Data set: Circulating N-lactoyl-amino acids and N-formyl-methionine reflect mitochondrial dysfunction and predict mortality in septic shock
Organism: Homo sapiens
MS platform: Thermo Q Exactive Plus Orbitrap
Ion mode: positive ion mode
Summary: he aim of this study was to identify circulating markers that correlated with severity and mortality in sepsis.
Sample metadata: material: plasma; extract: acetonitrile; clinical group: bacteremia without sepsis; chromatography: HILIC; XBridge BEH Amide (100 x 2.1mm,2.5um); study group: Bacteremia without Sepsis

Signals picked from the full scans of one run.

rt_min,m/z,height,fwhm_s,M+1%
3.69,111.044,6.9e4,13,-
3.69,167.107,6.8e4,7,-
3.69,449.047,6.7e4,16,-
3.69,155.070,6.7e4,34,-
3.69,88.064,6.2e4,20,-
3.69,205.065,6.1e4,5,-
3.69,118.050,5.9e4,10,-
3.69,145.061,5.8e4,8,-
3.69,131.082,5.4e4,18,-
3.69,199.181,5.3e4,44,-
3.69,235.108,5.3e4,8,-
3.69,154.061,5.1e4,26,-
3.69,196.067,4.8e4,23,-
3.69,310.550,4.3e4,15,-
3.69,559.363,4.3e4,8,-
3.69,253.216,4.0e4,16,-
3.69,155.081,3.8e4,23,-
3.69,140.045,3.7e4,12,-
3.69,105.034,3.7e4,8,-
3.69,166.098,3.6e4,23,-
3.71,100.051,6.1e5,10,-
3.71,456.332,5.2e5,6,26
3.71,217.107,4.7e5,5,-
3.71,235.118,2.0e5,7,-
3.71,204.087,1.8e5,5,-
3.71,203.049,1.8e5,4,-
3.71,239.091,1.7e5,4,-
3.71,160.097,1.4e5,5,-
3.71,103.050,1.4e5,6,-
3.71,157.061,1.2e5,5,-
3.71,173.081,1.2e5,5,-
3.71,252.144,1.1e5,4,-
3.71,138.055,1.0e5,16,-
3.71,199.083,9.5e4,10,-
3.71,126.022,9.0e4,6,-
3.71,146.081,8.6e4,6,-
3.71,190.107,7.8e4,12,-
3.71,81.070,4.3e4,16,-
3.71,174.076,4.2e4,12,-
3.71,142.061,3.6e4,32,-
3.73,169.061,7.6e5,8,-
3.73,153.041,5.1e5,5,-
3.73,113.060,4.9e5,5,-
3.73,240.102,4.5e5,7,15
3.73,188.128,4.1e5,5,-
3.73,182.048,3.0e5,4,-
3.73,259.050,2.2e5,5,-
3.73,142.123,2.1e5,5,-
3.73,170.970,1.5e5,4,-
3.73,272.185,1.3e5,8,-
3.73,181.072,1.1e5,10,-
3.73,182.081,1.0e5,22,-
3.73,153.091,8.7e4,11,-
3.73,135.080,8.0e4,18,-
3.73,107.086,7.3e4,10,-
3.73,268.102,7.0e4,6,-
3.73,126.055,6.8e4,21,-
3.73,289.060,5.2e4,13,-
3.73,204.123,4.7e4,11,-
3.73,364.142,4.4e4,36,-
3.73,101.035,4.4e4,40,-
3.73,536.133,4.4e4,6,-
3.73,95.024,4.2e4,17,-
3.73,246.124,3.8e4,6,-
3.75,445.595,5.9e5,10,41
3.75,74.096,4.7e5,33,-
3.75,85.028,2.0e5,5,-
3.75,255.098,1.3e5,5,-
3.75,494.332,1.0e5,5,-
3.75,361.166,8.4e4,6,-
3.75,238.107,5.8e4,7,-
3.75,111.092,5.7e4,62,-
3.75,127.087,4.3e4,38,-
3.75,283.263,4.1e4,6,-
3.75,344.139,3.7e4,5,-
3.77,271.092,6.1e5,7,14
3.77,323.171,3.1e5,13,-
3.77,175.071,2.6e5,7,-
3.77,390.267,1.4e5,5,-
3.77,269.190,1.3e5,6,-
3.77,287.201,1.2e5,5,-
3.77,268.075,1.0e5,7,-
3.77,89.035,9.0e4,15,-
3.77,282.134,8.5e4,6,-
3.77,102.066,5.0e4,5,-
3.77,113.046,3.6e4,12,-
3.79,488.298,5.1e5,8,26
3.79,511.374,4.8e5,5,32
3.79,254.220,3.8e5,7,-
3.79,269.059,3.0e5,7,11
3.79,301.118,2.4e5,13,-
3.79,364.197,1.2e5,5,-
3.79,187.097,1.0e5,6,-
3.79,504.271,9.7e4,7,-
3.79,134.060,8.9e4,8,-
3.79,533.326,8.7e4,4,-
3.79,616.406,8.3e4,7,-
3.79,500.203,8.1e4,6,-
3.79,454.317,7.8e4,6,-
3.79,223.054,6.7e4,16,-
